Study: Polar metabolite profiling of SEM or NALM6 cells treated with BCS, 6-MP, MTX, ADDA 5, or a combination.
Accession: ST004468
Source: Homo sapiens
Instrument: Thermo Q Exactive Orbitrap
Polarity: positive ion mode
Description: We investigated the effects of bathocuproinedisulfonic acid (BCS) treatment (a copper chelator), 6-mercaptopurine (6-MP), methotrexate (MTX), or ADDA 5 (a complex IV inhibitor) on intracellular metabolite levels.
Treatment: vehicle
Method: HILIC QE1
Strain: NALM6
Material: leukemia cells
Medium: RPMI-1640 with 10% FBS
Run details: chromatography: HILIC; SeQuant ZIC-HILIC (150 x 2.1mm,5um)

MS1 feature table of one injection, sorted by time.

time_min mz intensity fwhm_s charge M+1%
16.65 98.096 4.9e4 25 - -
16.65 100.075 4.3e4 43 - -
16.65 226.159 3.5e4 15 - -
16.67 256.227 3.4e4 20 - -
16.70 148.097 4.0e4 18 - -
16.73 710.363 4.7e4 25 - -
16.73 468.241 4.5e4 15 - -
16.73 158.986 4.2e4 38 - -
16.73 117.070 3.5e4 16 - -
16.73 174.087 3.4e4 16 - -
16.76 204.065 6.0e4 51 - -
16.76 828.089 5.9e4 20 - -
16.76 199.169 4.4e4 13 - -
16.76 125.038 4.4e4 44 - -
16.76 118.090 4.1e4 49 - -
16.76 348.010 4.1e4 25 - -
16.78 146.044 4.4e4 41 - -
16.78 179.045 4.1e4 20 - -
16.81 176.103 3.4e5 48 - -
16.81 244.088 4.5e4 25 - -
16.81 273.960 4.1e4 30 - -
16.81 304.899 4.0e4 30 - -
16.81 96.044 3.9e4 13 - -
16.84 537.191 6.5e4 105 - -
16.84 508.002 3.8e4 26 - -
16.84 329.112 3.8e4 7 - -
16.84 167.034 3.5e4 13 - -
16.87 177.087 3.4e5 43 - -
16.87 396.162 4.7e4 39 - -
16.89 307.267 4.9e4 41 - -
16.89 164.930 4.8e4 107 - -
16.89 192.076 4.5e4 18 - -
16.89 334.960 3.8e4 13 - -
16.89 115.086 3.6e4 21 - -
16.89 196.016 3.4e4 23 - -
16.92 415.389 4.1e4 49 - -
16.92 240.159 3.9e4 25 - -
16.92 377.984 3.5e4 11 - -
16.95 157.060 5.0e4 41 - -
16.95 170.044 4.3e4 20 - -
